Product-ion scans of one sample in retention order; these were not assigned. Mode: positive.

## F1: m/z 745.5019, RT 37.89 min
Big peaks, > 33 %: 343.2215. Mid-size peaks, 8–33 %: 344.2242; 345.2328; 743.4836; 341.2045; 116.0728; 346.3527; 238.2211; 425.2779. Small peaks, ≤ 8 %: 342.2114; 469.3365; 742.4997; 343.1339; 690.2891; 743.5636; 565.4653; 605.5590; 628.4821; 741.5431; 120.1625; 277.2375; 346.2675; 367.2160; 606.5530; 443.2444; 542.3795; 243.1736; 376.2969.

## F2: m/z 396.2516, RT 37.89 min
Big peaks, > 33 %: 396.2494; 394.3432; 146.0719; 393.3091; 379.3161; 312.3267; 393.2025; 111.9382. Mid-size peaks, 8–33 %: 242.0459; 266.1213; 289.0746; 343.9730; 140.1500; 134.0810; 134.1041; 241.2050; 393.2831; 355.1771; 184.0686; 359.2256; 380.3068; 287.0560; 392.8572; 220.0077; 384.2634; 318.2598; 394.2066; 236.1106.

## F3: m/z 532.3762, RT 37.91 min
Big peaks, > 33 %: 532.3690; 425.2661; 129.9849; 529.3608. Mid-size peaks, 8–33 %: 166.0817; 415.3572; 226.2586; 256.1454; 529.4287; 186.0899; 203.1247; 208.0698; 263.1608; 490.4100; 174.0886; 229.1067; 235.0971; 396.2796; 426.0084; 200.0636; 404.3528; 487.3252; 384.2985; 465.2649; 169.1020; 278.8361; 461.3007; 475.2886.

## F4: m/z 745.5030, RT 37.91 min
Big peaks, > 33 %: 343.2209; 344.2240. Mid-size peaks, 8–33 %: 425.2735; 345.2354; 341.2045; 699.5087; 326.1965; 742.4579; 184.0748; 742.6592; 253.1556; 676.2883; 545.8312; 544.6748; 195.1124; 743.4771; 592.3872; 713.4149; 175.1346; 541.3748; 743.8435; 203.9874; 411.0232; 281.8465; 403.2936; 653.6501; 272.2037; 363.8887.

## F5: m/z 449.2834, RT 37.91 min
Big peaks, > 33 %: 449.2788; 433.2604; 415.2332; 216.1382; 387.2120; 447.3471; 446.3012; 431.2659. Mid-size peaks, 8–33 %: 218.1589; 401.2204; 241.1371; 217.1495; 343.2357; 447.3267; 447.1095; 150.0603; 431.2971; 447.4165; 135.1125; 361.1923; 319.2186; 375.2085; 388.2239; 144.0880; 173.0823; 399.2099; 220.0815; 188.1059.

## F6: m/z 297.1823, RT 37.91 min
Big peaks, > 33 %: 297.1813. Mid-size peaks, 8–33 %: 151.1490; 245.2218; 125.0915; 239.1275; 237.1080; 279.2381; 147.1147; 155.1403; 295.1082; 169.1201; 151.1123; 295.1955; 119.0835; 123.1195; 254.2517; 125.1671; 125.1404; 253.2822; 258.2570; 280.2294; 281.2494; 164.0451; 217.1525; 209.0953; 239.2413; 199.0914; 181.1605.

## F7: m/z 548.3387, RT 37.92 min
Big peaks, > 33 %: 548.3319; 545.3715. Mid-size peaks, 8–33 %: 358.2725; 181.0000; 157.0421; 152.0667; 167.0726; 425.2631; 184.0741; 546.4164; 545.7848; 546.4536; 479.2383; 188.1086; 270.2701; 254.1122; 308.9614; 414.2837; 415.3508; 465.2906; 393.2397; 163.0760; 298.1882; 321.2509; 464.8703; 546.3553; 147.0637; 203.1559.

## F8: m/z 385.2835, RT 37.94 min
Big peaks, > 33 %: 385.2892. Mid-size peaks, 8–33 %: 245.7299; 230.0621; 115.0552; 293.1675; 268.2901; 145.1001; 383.3405; 267.1706; 321.1798; 371.2484; 383.2531; 137.0616; 382.2506; 383.2047; 190.0834; 367.1744; 175.1532; 317.1328; 347.2197; 382.3167; 145.0450; 186.1172; 159.1128; 381.2325; 197.1291; 223.1253; 344.2020.

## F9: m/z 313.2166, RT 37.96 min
Big peaks, > 33 %: 313.2138; 311.2074; 311.2594. Mid-size peaks, 8–33 %: 311.3025; 183.1146; 189.0727; 216.0521; 239.1613; 269.2224; 281.0223; 294.1966; 191.0057; 226.0641; 273.2021; 296.2950. Small peaks, ≤ 8 %: 293.2286; 187.0924; 261.2638; 157.0970; 243.0526; 242.0583.

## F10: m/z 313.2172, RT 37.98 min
Big peaks, > 33 %: 311.2538; 311.2127. Mid-size peaks, 8–33 %: 258.1895; 216.2650; 239.1764; 183.0606; 111.0476; 293.2249; 155.1013; 183.1171; 259.2292; 145.1046; 311.1218; 244.0953; 296.8872; 128.0922; 287.1398; 161.0981; 283.1198; 299.1293. Small peaks, ≤ 8 %: 130.0263; 104.0378; 280.8120; 130.0898.

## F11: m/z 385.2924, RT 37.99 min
Big peaks, > 33 %: 385.2889. Mid-size peaks, 8–33 %: 214.1642; 365.2667; 346.2893; 133.0855; 199.0181; 383.1882; 184.0711; 258.1927; 109.8999; 119.0812; 124.1211; 325.1603; 217.1170; 365.1793; 383.2342; 215.1375; 370.3016; 383.2732; 369.2842; 227.1237; 383.3160; 149.1260; 264.2715; 271.1444; 382.2498; 345.2390; 373.2238.

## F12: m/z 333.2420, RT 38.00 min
Big peaks, > 33 %: 333.2398. Mid-size peaks, 8–33 %: 331.2203; 197.0952; 203.1330; 143.0562; 267.0466; 232.1814; 129.9878; 240.2759; 202.1166; 231.1521; 123.1017; 293.1023; 318.0963; 317.1216; 331.1758; 151.0974; 234.1433; 219.1263; 92.0707. Small peaks, ≤ 8 %: 119.0834; 195.1232; 187.0977; 331.0853; 331.1469; 199.0042.

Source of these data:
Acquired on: maXis
Material: plant feed
Run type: medium control
Dose: 8 mg per 100 uL
Project: Autism MIA mouse model 20140808
